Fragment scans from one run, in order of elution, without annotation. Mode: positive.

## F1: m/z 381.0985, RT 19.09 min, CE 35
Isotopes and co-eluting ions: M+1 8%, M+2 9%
- 363.0868(42)
- 312.9695(204)
- 311.9440(70)
- 306.1133(144)
- 305.0741(54)
- 252.0676(1000)
- 251.1073(729)
- 234.9604(54)
- 233.9893(49)
- 209.9360(92)
- 208.9664(100)
- 177.0508(64)

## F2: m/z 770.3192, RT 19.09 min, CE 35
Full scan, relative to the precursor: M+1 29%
- 754.1514(330)
- 752.1208(674)
- 734.0992(213)
- 713.0421(152)
- 681.1246(323)
- 641.0096(185)
- 631.8414(195)
- 607.9948(703)
- 593.9507(1000)
- 577.9005(200)
- 570.0435(196)
- 562.2574(159)
- 556.3212(171)
- 534.0082(185)
- 491.7464(307)
- 446.3294(199)
- 414.0643(401)
- 413.0645(137)
- 383.8866(490)
- 383.0883(167)
- 366.1492(186)
- 288.1458(126)

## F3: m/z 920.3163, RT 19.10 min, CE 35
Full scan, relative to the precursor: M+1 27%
- 904.6031(945)
- 903.3814(184)
- 902.5186(272)
- 901.9129(1000)
- 868.5109(375)
- 847.4898(219)
- 823.4655(522)
- 785.3046(236)
- 757.2083(484)
- 740.1954(591)
- 739.2021(278)
- 733.2192(142)
- 728.3956(185)
- 722.0937(314)
- 709.8513(257)
- 666.3007(158)
- 638.0774(144)
- 606.3846(330)
- 563.9984(288)
- 475.3594(173)
- 380.1415(228)
- 288.0175(212)

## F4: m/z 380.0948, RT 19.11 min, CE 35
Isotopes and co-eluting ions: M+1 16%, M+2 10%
- 362.1295(33)
- 312.0547(248)
- 305.0836(109)
- 251.0272(1000)
- 233.9027(51)
- 209.0865(118)
- 177.0170(50)

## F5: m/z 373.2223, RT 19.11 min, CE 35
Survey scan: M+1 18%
- 211.0627(1000)
- 193.1669(132)
- 175.1562(116)

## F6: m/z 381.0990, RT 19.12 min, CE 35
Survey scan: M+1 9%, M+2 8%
- 363.0319(39)
- 313.0457(294)
- 311.9428(96)
- 306.0074(150)
- 305.1849(54)
- 252.0132(1000)
- 251.0837(648)
- 234.9237(47)
- 233.9147(31)
- 210.0199(87)
- 208.9508(107)
- 177.1009(39)

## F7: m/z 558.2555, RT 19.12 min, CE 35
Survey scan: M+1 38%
- 547.1310(94)
- 546.4293(75)
- 543.8257(32)
- 540.3170(45)
- 537.1942(33)
- 509.3231(56)
- 503.4495(86)
- 468.0291(230)
- 465.7414(68)
- 462.2876(507)
- 456.4018(39)
- 429.0424(76)
- 360.8637(326)
- 360.1768(75)
- 343.1521(40)
- 339.1016(211)
- 331.1124(1000)
- 321.1465(34)
- 313.1176(86)
- 287.0709(32)
- 207.2100(57)

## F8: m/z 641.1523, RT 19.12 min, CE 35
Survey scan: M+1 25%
- 623.2105(99)
- 613.2944(87)
- 595.9765(40)
- 594.8597(1000)
- 577.0870(51)
- 559.2670(33)
- 429.2087(68)
- 331.0274(73)

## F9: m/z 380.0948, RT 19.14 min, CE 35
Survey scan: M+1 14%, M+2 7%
- 312.0406(338)
- 304.9858(106)
- 251.1054(1000)
- 234.0513(41)
- 209.0001(90)
- 177.0363(47)

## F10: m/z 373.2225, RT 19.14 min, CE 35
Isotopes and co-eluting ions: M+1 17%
- 357.0655(53)
- 354.9034(99)
- 311.0665(61)
- 211.1268(1000)
- 193.2194(231)
- 155.0591(40)

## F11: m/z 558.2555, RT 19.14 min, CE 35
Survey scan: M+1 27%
- 547.0960(154)
- 546.4648(130)
- 541.1715(35)
- 540.2462(97)
- 537.4118(78)
- 509.3491(67)
- 503.1810(179)
- 497.1386(35)
- 471.5184(972)
- 468.0170(198)
- 462.2682(878)
- 459.9175(39)
- 456.3924(114)
- 428.9470(117)
- 360.9376(328)
- 360.0941(89)
- 343.0944(55)
- 339.1340(170)
- 331.0486(1000)
- 313.1862(75)
- 287.0928(35)
- 207.2050(102)

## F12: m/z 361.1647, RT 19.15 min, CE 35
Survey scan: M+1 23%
- 352.3790(154)
- 351.3979(128)
- 346.4120(53)
- 345.0644(119)
- 343.9875(45)
- 343.0628(1000)
- 339.9908(74)
- 333.1873(90)
- 331.0569(186)
- 329.1515(127)
- 324.7412(71)
- 318.9015(80)
- 316.7726(192)
- 314.9979(111)
- 287.0363(58)
- 280.9073(145)
- 277.1821(77)
- 271.0789(46)
- 223.1829(45)
- 189.0375(122)
- 181.1285(60)
- 167.0396(75)

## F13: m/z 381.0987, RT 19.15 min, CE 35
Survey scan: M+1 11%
- 363.0824(35)
- 312.9709(438)
- 312.0495(184)
- 306.0339(171)
- 305.0844(34)
- 252.0226(1000)
- 251.0811(602)
- 234.9635(38)
- 210.0004(80)
- 208.9639(117)
- 178.0342(33)
- 177.0515(43)

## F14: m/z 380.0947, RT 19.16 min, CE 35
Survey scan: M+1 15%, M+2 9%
- 312.0646(474)
- 305.0259(112)
- 251.0123(1000)
- 233.9688(43)
- 208.9949(131)
- 177.0257(46)

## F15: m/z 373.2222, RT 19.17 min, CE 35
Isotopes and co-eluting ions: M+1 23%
- 357.2626(59)
- 354.9766(221)
- 311.3868(34)
- 310.7807(119)
- 211.1988(1000)
- 193.0755(115)
- 155.0559(34)
- 135.1767(32)

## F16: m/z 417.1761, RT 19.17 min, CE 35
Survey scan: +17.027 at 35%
- 402.8624(253)
- 402.0702(380)
- 400.8689(1000)
- 399.1484(745)
- 396.2887(187)
- 388.3615(182)
- 387.0977(314)
- 385.8766(126)
- 384.8454(247)
- 382.3098(99)
- 375.9894(178)
- 373.1695(157)
- 371.0411(237)
- 369.8776(99)
- 359.1553(286)
- 353.2141(119)
- 344.7430(99)
- 329.2012(465)
- 327.8454(120)
- 311.8525(164)
- 308.9829(268)
- 283.6901(133)

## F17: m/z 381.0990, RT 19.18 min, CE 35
- 363.1394(36)
- 312.9762(662)
- 311.9357(170)
- 306.1321(129)
- 252.0348(1000)
- 251.0854(610)
- 235.0567(48)
- 233.9698(33)
- 209.9764(75)
- 208.9769(115)
- 177.0217(47)

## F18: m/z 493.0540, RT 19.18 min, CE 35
- 478.2471(588)
- 476.2105(310)
- 475.2176(1000)
- 474.3715(915)
- 470.7005(241)
- 456.9626(301)
- 455.9491(373)
- 451.7293(233)
- 447.2215(563)
- 445.1708(229)
- 438.9767(627)
- 435.1694(251)
- 433.0014(305)
- 429.1389(273)
- 417.1436(395)
- 385.2906(449)
- 380.0045(226)
- 331.3314(258)
- 330.3098(990)
- 297.1136(229)
- 263.1069(235)
- 243.0934(347)

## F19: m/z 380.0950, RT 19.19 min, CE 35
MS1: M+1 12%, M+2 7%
- 311.9885(688)
- 305.0719(141)
- 251.0297(1000)
- 233.9732(50)
- 209.0709(112)
- 177.1405(52)

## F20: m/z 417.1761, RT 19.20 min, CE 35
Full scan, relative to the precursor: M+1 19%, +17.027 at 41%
- 407.9970(291)
- 403.2274(101)
- 402.0663(672)
- 401.1084(575)
- 400.3825(890)
- 399.0672(1000)
- 387.0863(483)
- 386.1987(127)
- 385.1913(274)
- 373.1819(111)
- 372.4271(169)
- 371.1815(291)
- 368.8438(139)
- 359.1316(209)
- 354.4013(102)
- 348.9589(115)
- 329.0609(295)
- 328.1423(139)
- 309.0892(362)
- 293.0323(102)
- 239.0374(123)
- 205.1047(244)

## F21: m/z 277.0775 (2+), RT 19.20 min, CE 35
- 269.0634(90)
- 261.9143(65)
- 261.0248(190)
- 260.1585(1000)
- 259.1223(301)
- 253.8146(64)
- 248.9839(174)
- 247.1069(117)
- 236.1359(97)
- 234.9931(364)
- 231.0930(463)
- 229.1551(60)
- 225.0051(79)
- 223.0038(78)
- 219.0955(154)
- 217.1165(865)
- 211.0045(323)
- 207.1624(198)
- 188.0360(367)
- 186.9888(83)
- 175.1137(68)
- 163.0450(73)

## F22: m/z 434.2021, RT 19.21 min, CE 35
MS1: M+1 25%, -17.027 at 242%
- 416.9327(381)
- 416.0848(172)
- 398.6745(63)
- 392.9549(39)
- 308.9135(1000)
- 308.2220(97)
- 290.9166(33)
- 287.9420(54)
- 272.9583(380)
- 272.3139(94)
- 255.0339(222)
- 254.1342(72)
- 252.9586(43)
- 242.8804(49)
- 236.9809(38)
- 207.1672(44)
- 175.0413(33)
- 164.9553(64)
- 164.0392(183)
- 147.0369(90)
- 145.1187(45)
- 129.0709(132)

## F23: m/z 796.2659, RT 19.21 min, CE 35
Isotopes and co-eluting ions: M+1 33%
- 778.3017(1000)
- 777.6636(325)
- 768.8127(110)
- 767.2858(732)
- 761.8581(156)
- 720.5366(284)
- 680.0473(171)
- 677.8858(184)
- 649.2369(90)
- 634.8336(118)
- 633.8848(140)
- 611.2618(201)
- 601.9081(487)
- 519.2144(214)
- 482.2187(419)
- 472.3401(188)
- 452.2610(478)
- 448.8622(511)
- 340.3886(155)
- 328.1035(140)

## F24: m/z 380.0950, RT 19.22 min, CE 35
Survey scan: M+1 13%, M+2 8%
- 311.9093(914)
- 305.0637(110)
- 251.0430(1000)
- 233.9165(48)
- 208.9923(137)
- 177.0056(44)

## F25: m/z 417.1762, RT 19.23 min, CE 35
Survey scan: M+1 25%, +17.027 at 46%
- 402.0344(178)
- 401.1084(312)
- 400.1313(266)
- 399.1028(1000)
- 398.2656(394)
- 387.0911(503)
- 386.1300(445)
- 381.2677(74)
- 376.1706(83)
- 373.0967(358)
- 356.8105(91)
- 355.9658(87)
- 339.7517(103)
- 329.1367(266)
- 327.1523(70)
- 314.8893(267)
- 313.3454(92)
- 310.8384(128)
- 302.2075(75)
- 244.8703(143)
- 204.7802(72)
- 172.9102(76)

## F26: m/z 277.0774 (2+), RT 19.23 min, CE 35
- 279.2541(88)
- 264.7183(93)
- 261.0447(367)
- 260.1762(869)
- 259.1736(419)
- 249.4963(94)
- 248.5657(142)
- 247.0171(181)
- 235.1886(480)
- 234.1393(99)
- 232.8298(188)
- 231.1056(1000)
- 221.2388(125)
- 219.0075(174)
- 217.0495(737)
- 215.0125(167)
- 211.1231(248)
- 207.1840(238)
- 205.0640(89)
- 177.1767(88)
- 175.1301(151)
- 171.4026(87)

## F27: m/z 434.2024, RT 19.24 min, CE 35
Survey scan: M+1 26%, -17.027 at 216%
- 403.9757(37)
- 398.6988(41)
- 393.0980(63)
- 358.9864(37)
- 313.0663(39)
- 309.0426(1000)
- 290.8565(35)
- 288.0336(64)
- 272.7054(414)
- 271.0126(33)
- 255.1458(117)
- 252.9860(45)
- 243.0309(58)
- 225.1596(42)
- 175.1844(45)
- 165.0283(76)
- 164.0451(188)
- 147.1606(71)
- 129.1077(181)

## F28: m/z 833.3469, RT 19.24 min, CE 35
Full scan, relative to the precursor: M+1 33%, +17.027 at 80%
- 819.4217(1000)
- 818.7287(608)
- 814.5419(521)
- 810.7563(953)
- 810.0008(572)
- 802.0645(299)
- 758.9826(431)
- 713.3098(275)
- 702.5088(204)
- 683.4312(284)
- 671.3629(640)
- 624.8459(318)
- 570.5726(261)
- 549.0672(269)
- 447.3691(343)
- 446.4051(271)
- 404.2234(226)
- 400.1620(252)
- 362.1032(212)
- 355.8864(473)
- 339.1854(239)
- 264.8947(198)

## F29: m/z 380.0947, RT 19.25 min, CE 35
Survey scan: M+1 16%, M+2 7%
- 311.9179(1000)
- 305.1078(93)
- 251.0267(940)
- 233.9214(43)
- 209.0532(113)
- 177.0773(39)

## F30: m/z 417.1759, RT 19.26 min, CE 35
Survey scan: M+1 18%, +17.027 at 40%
- 413.2239(178)
- 407.9662(226)
- 403.1350(134)
- 402.2347(273)
- 401.1078(129)
- 399.3383(1000)
- 394.0100(223)
- 387.1219(129)
- 385.1960(210)
- 376.1129(132)
- 371.1208(143)
- 370.3754(154)
- 325.8042(138)
- 303.0847(272)
- 299.8610(147)
- 288.8830(158)
- 270.2596(165)
- 255.1392(435)
- 244.9816(139)
- 243.1052(134)
- 209.1266(350)
- 173.0429(173)

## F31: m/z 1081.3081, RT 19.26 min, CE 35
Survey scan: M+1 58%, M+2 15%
- 935.0865(1000)
- 918.9965(86)
- 906.6744(74)
- 842.3906(152)
- 827.0679(152)
- 731.0933(95)
- 503.1992(45)

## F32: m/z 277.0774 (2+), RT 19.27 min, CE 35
- 267.8647(124)
- 262.0660(377)
- 261.0295(423)
- 260.1761(699)
- 259.0022(791)
- 249.1326(504)
- 235.1133(1000)
- 232.9351(166)
- 232.0768(148)
- 231.0789(609)
- 221.0295(239)
- 219.1050(271)
- 217.1851(519)
- 211.0412(237)
- 207.0835(553)
- 204.9526(166)
- 202.2932(110)
- 199.0655(246)
- 191.1199(110)
- 175.1010(151)
- 159.0891(144)
- 134.2453(159)

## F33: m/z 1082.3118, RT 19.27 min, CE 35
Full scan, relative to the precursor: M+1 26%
- 1063.1409(655)
- 986.5244(1000)
- 964.5250(225)
- 936.1257(983)
- 935.2913(453)
- 872.1387(251)
- 852.3619(409)
- 678.0631(410)
- 615.3242(155)
- 471.2038(435)
- 413.2305(146)

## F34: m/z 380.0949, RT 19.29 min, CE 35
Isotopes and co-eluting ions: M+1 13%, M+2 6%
- 311.9033(1000)
- 305.0481(89)
- 251.0193(794)
- 209.0084(95)
- 177.0518(46)

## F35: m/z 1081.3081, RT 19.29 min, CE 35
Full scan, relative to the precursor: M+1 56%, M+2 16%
- 935.1257(1000)
- 499.0508(165)
- 338.4488(305)

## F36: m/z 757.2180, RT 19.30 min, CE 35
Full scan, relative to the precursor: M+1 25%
- 739.4371(105)
- 736.6313(47)
- 721.2947(56)
- 720.2664(154)
- 666.8972(68)
- 648.9976(74)
- 623.3884(46)
- 610.9706(166)
- 609.6605(60)
- 595.2006(745)
- 594.4516(364)
- 576.9896(92)
- 541.1673(98)
- 491.1870(170)
- 485.2907(41)
- 449.1669(1000)
- 433.1090(466)
- 415.2020(160)
- 397.0750(109)
- 390.4485(59)
- 322.2039(41)
- 287.1157(701)

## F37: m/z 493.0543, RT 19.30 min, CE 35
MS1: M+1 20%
- 475.1125(1000)
- 474.2320(382)
- 469.1901(196)
- 468.4296(373)
- 451.9991(446)
- 448.4364(289)
- 447.3812(594)
- 440.1333(311)
- 439.0097(291)
- 437.0060(183)
- 435.0051(311)
- 430.4662(316)
- 428.7574(229)
- 402.9328(276)
- 385.1958(225)
- 361.3347(178)
- 359.3664(226)
- 332.0941(196)
- 331.2774(265)
- 330.1887(428)
- 328.1638(231)
- 312.3400(218)

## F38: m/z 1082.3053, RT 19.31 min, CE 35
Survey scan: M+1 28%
- 1064.5651(81)
- 1053.4539(158)
- 1051.1080(99)
- 1048.4718(426)
- 1037.8467(229)
- 1007.2969(104)
- 1003.4723(998)
- 951.0958(164)
- 920.3802(307)
- 912.9229(1000)
- 898.2509(298)
- 881.4717(148)
- 774.0775(338)
- 755.2945(320)
- 710.1466(269)
- 547.0535(181)

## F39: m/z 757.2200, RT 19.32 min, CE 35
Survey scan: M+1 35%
- 739.0657(40)
- 610.9868(355)
- 595.0244(1000)
- 577.1200(73)
- 491.0281(141)
- 449.1259(851)
- 433.1587(216)
- 415.1045(129)
- 353.1281(39)
- 329.1792(86)
- 311.1939(30)
- 299.0763(31)
- 287.1486(539)

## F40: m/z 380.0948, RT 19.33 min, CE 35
- 311.9760(1000)
- 305.1184(69)
- 251.0084(617)
- 217.1671(51)
- 208.9808(76)
- 177.0850(30)

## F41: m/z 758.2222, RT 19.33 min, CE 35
- 741.3659(165)
- 739.6043(163)
- 722.4035(145)
- 637.1778(180)
- 619.1456(163)
- 612.0626(450)
- 611.0484(274)
- 596.2918(1000)
- 595.4094(439)
- 578.3727(183)
- 537.4134(140)
- 502.9441(334)
- 491.9579(142)
- 491.2163(176)
- 450.0623(891)
- 448.9117(314)
- 434.2308(227)
- 433.4698(235)
- 416.2822(140)
- 288.1966(447)
- 286.9103(438)
- 281.0851(304)

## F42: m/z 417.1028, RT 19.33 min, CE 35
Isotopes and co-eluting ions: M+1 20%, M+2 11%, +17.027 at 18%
- 408.2789(100)
- 402.1875(253)
- 399.2421(818)
- 398.2020(483)
- 380.9610(81)
- 371.2843(309)
- 360.7426(80)
- 335.1065(84)
- 329.1763(290)
- 328.2029(157)
- 327.2947(189)
- 310.9582(164)
- 310.1392(141)
- 273.0869(82)
- 269.2457(118)
- 254.9846(1000)
- 242.1883(97)
- 235.9581(109)
- 222.1985(85)
- 209.0123(146)
- 176.8896(108)
- 174.8765(83)

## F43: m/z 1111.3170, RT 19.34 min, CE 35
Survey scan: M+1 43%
- 1092.6045(412)
- 1077.3403(392)
- 1053.5854(517)
- 1052.7766(1000)
- 1024.2161(76)
- 973.3745(155)
- 610.7643(262)
- 517.4675(95)
- 487.3269(338)
- 444.9472(76)

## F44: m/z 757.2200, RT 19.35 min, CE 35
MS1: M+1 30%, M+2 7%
- 738.8618(44)
- 611.0758(262)
- 610.4692(37)
- 595.1273(1000)
- 577.1932(101)
- 559.0850(50)
- 491.0646(144)
- 449.1385(650)
- 433.1224(237)
- 415.0690(135)
- 397.0378(41)
- 329.2667(38)
- 287.1673(648)

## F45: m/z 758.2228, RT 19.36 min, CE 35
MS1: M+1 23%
- 739.7375(115)
- 732.8434(151)
- 722.0164(122)
- 704.3450(128)
- 637.2010(216)
- 612.0245(275)
- 611.0823(183)
- 596.0432(1000)
- 594.9487(235)
- 578.0458(91)
- 450.0593(985)
- 449.1099(291)
- 434.1245(226)
- 433.1303(145)
- 428.9283(176)
- 415.1127(124)
- 300.0847(86)
- 288.0969(479)
- 287.0707(483)
- 281.1505(283)
- 265.1519(169)
- 249.1859(106)

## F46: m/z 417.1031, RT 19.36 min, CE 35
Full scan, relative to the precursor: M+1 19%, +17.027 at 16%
- 407.7311(140)
- 403.1768(157)
- 399.2461(615)
- 398.3965(475)
- 381.1485(146)
- 374.3890(154)
- 373.3603(144)
- 371.0671(279)
- 370.2093(370)
- 367.4306(157)
- 359.3281(245)
- 329.0163(484)
- 328.0987(256)
- 325.1031(226)
- 316.7989(132)
- 304.1111(297)
- 299.1474(206)
- 286.0659(149)
- 272.2731(242)
- 266.2296(404)
- 255.1402(1000)
- 209.1260(554)

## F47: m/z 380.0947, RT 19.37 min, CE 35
- 311.9598(1000)
- 305.0617(48)
- 251.0385(447)
- 217.1707(47)
- 209.0652(53)

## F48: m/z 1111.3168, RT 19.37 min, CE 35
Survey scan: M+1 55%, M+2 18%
- 1093.4955(393)
- 1092.3215(245)
- 1081.9404(276)
- 1079.3287(344)
- 1052.5050(1000)
- 965.3364(717)
- 931.1348(135)
- 875.4468(465)
- 823.4166(862)
- 820.3158(402)
- 787.5052(447)
- 527.3771(175)

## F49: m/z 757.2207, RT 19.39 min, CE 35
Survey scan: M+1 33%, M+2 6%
- 611.0670(362)
- 610.4011(55)
- 595.0146(1000)
- 592.9630(37)
- 577.1682(126)
- 491.1480(165)
- 449.0300(986)
- 433.0063(230)
- 415.2063(171)
- 397.2509(48)
- 353.1427(35)
- 329.1108(69)
- 287.1156(725)

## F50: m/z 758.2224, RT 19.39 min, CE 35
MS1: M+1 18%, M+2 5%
- 739.9116(86)
- 722.2231(182)
- 637.3866(99)
- 611.9807(355)
- 611.2035(249)
- 595.9953(1000)
- 594.7783(182)
- 578.2618(73)
- 503.0238(128)
- 502.3629(79)
- 492.0696(106)
- 450.2455(379)
- 449.2040(548)
- 434.1274(277)
- 433.1516(133)
- 429.1531(79)
- 416.1646(96)
- 415.2352(198)
- 341.1586(133)
- 288.0958(348)
- 287.1111(507)
- 281.1523(349)

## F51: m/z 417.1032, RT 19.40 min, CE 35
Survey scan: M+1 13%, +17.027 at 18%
- 401.7319(864)
- 399.1160(803)
- 398.3218(829)
- 388.9464(366)
- 387.3038(191)
- 373.1407(375)
- 367.3224(325)
- 360.1562(166)
- 359.0777(536)
- 357.0936(291)
- 343.0619(521)
- 329.9413(183)
- 329.0971(1000)
- 313.0267(282)
- 312.2883(296)
- 310.1978(323)
- 299.1537(417)
- 261.1582(288)
- 239.1476(241)
- 224.0857(233)
- 206.2032(260)
- 177.0059(326)

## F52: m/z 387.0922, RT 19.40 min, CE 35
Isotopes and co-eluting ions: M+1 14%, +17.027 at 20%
- 373.1638(61)
- 371.9564(1000)
- 371.1411(191)
- 370.0305(31)
- 369.0760(920)
- 368.3960(57)
- 356.9354(36)
- 355.9107(573)
- 355.0807(76)
- 353.9880(842)
- 352.9542(80)
- 351.0846(842)
- 349.9425(58)
- 343.2731(32)
- 341.1710(96)
- 340.0345(155)
- 339.0151(99)
- 295.0974(30)
- 267.0504(49)
- 225.2514(172)
- 207.1892(64)
- 177.0799(261)

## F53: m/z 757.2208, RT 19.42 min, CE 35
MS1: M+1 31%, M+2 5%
- 739.0333(69)
- 719.9598(49)
- 610.8201(271)
- 595.1255(1000)
- 577.0593(89)
- 491.1771(89)
- 449.1816(788)
- 433.1802(247)
- 415.1956(168)
- 353.1119(45)
- 329.1818(53)
- 287.1116(596)

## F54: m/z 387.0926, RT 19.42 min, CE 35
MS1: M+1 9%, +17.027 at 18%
- 373.7959(78)
- 373.0246(31)
- 371.8672(1000)
- 368.9987(990)
- 356.7914(47)
- 355.7888(399)
- 353.9644(539)
- 352.8909(32)
- 351.1385(737)
- 341.1085(57)
- 340.0150(100)
- 338.8788(122)
- 333.1723(99)
- 225.1784(368)
- 207.2245(153)
- 177.0735(233)
- 167.0554(31)

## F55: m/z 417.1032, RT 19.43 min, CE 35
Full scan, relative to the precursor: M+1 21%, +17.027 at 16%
- 408.0629(214)
- 402.1532(263)
- 401.3470(308)
- 399.1502(1000)
- 398.1574(154)
- 388.9454(106)
- 385.9362(113)
- 371.6572(282)
- 359.3553(592)
- 356.3753(126)
- 352.0803(203)
- 342.1169(124)
- 330.9895(151)
- 329.2890(238)
- 326.8599(149)
- 304.1868(179)
- 303.0253(137)
- 301.2410(100)
- 264.2807(106)
- 255.2376(156)
- 231.8745(99)
- 133.0535(104)

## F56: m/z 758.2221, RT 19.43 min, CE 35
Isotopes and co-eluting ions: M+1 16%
- 740.4568(80)
- 725.5361(228)
- 722.2662(77)
- 698.8126(88)
- 690.2326(174)
- 637.3909(252)
- 611.7914(278)
- 596.0283(1000)
- 546.4944(77)
- 492.1258(77)
- 491.2231(94)
- 450.1802(543)
- 449.1229(241)
- 444.8380(121)
- 416.3638(152)
- 415.1592(109)
- 324.9371(114)
- 311.0560(77)
- 288.1638(85)
- 287.0861(206)
- 281.1162(883)
- 265.0600(81)

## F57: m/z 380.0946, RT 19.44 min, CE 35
- 311.9547(1000)
- 305.1344(36)
- 251.0280(330)
- 208.9505(36)

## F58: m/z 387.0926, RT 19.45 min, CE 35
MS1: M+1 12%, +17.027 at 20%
- 378.0197(33)
- 371.9482(256)
- 371.1153(112)
- 370.3811(37)
- 369.1158(1000)
- 368.4355(209)
- 356.0317(106)
- 355.2148(100)
- 353.9729(188)
- 352.9873(70)
- 351.0713(625)
- 349.9368(52)
- 341.1682(60)
- 339.9618(51)
- 338.8743(39)
- 333.2403(94)
- 225.1257(559)
- 207.2514(179)
- 177.1469(779)
- 145.0633(72)

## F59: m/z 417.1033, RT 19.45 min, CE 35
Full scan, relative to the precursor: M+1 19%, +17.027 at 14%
- 401.8266(157)
- 400.8587(249)
- 398.7217(1000)
- 389.1399(206)
- 385.1020(181)
- 375.1605(173)
- 373.1604(315)
- 371.1720(235)
- 360.3123(245)
- 329.0030(516)
- 328.3325(208)
- 326.9113(229)
- 304.2663(256)
- 303.2606(159)
- 254.9336(290)
- 254.1413(192)
- 244.2047(447)
- 221.1477(144)
- 207.0597(252)
- 206.0152(273)
- 189.0548(204)
- 165.0155(173)

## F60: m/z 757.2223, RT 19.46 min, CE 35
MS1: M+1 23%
- 739.2681(124)
- 711.2726(51)
- 708.2792(51)
- 659.0115(111)
- 641.3638(70)
- 624.0842(54)
- 610.9877(285)
- 595.0884(1000)
- 576.9247(278)
- 491.0457(296)
- 489.1478(64)
- 449.1800(908)
- 433.1118(233)
- 415.1566(166)
- 408.7805(64)
- 397.1174(110)
- 360.1854(80)
- 329.1962(264)
- 317.0664(53)
- 307.0258(140)
- 287.1777(850)
- 285.2926(98)

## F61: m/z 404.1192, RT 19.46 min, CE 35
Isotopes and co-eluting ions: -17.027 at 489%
- 386.3237(100)
- 377.1660(224)
- 376.4342(172)
- 362.1024(311)
- 348.3895(151)
- 331.1072(643)
- 329.9664(212)
- 319.0116(184)
- 317.9124(81)
- 305.0822(217)
- 304.1370(85)
- 303.1335(79)
- 297.0722(74)
- 291.0045(1000)
- 289.9773(423)
- 282.1470(106)
- 277.0118(151)
- 232.9443(72)
- 230.1777(159)
- 229.0562(71)
- 202.1030(348)
- 201.2115(146)

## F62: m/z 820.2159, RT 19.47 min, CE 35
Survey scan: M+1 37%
- 810.6223(249)
- 803.5070(104)
- 802.3057(343)
- 796.9677(110)
- 793.6138(77)
- 788.2888(248)
- 787.2986(1000)
- 786.2355(104)
- 779.3164(150)
- 778.5822(340)
- 746.3773(116)
- 745.4177(160)
- 739.0142(96)
- 738.3235(210)
- 737.4741(700)
- 724.0901(119)
- 688.7612(72)
- 680.7563(488)
- 667.7954(121)
- 666.7247(244)
- 574.8809(136)
- 473.2706(91)

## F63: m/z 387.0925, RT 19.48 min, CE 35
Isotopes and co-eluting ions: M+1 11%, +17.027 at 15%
- 378.2550(35)
- 371.9666(91)
- 370.9129(34)
- 369.0259(1000)
- 355.8756(41)
- 353.9963(109)
- 351.1996(573)
- 339.8992(31)
- 338.8680(33)
- 333.1719(89)
- 225.0901(441)
- 207.1760(223)
- 177.0775(512)
- 144.9818(54)
- 123.1664(72)

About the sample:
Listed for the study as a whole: Allium tuberosum, Allium fistulosum x Allium tuberosum, Allium fistulosum, blank sample
MS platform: LTQ-FT (Thermo Fisher Scientific)
Sample: tissue: leaf; organism: Allium fistulosum x Allium tuberosum; cultivar: Nakamidori
Dataset: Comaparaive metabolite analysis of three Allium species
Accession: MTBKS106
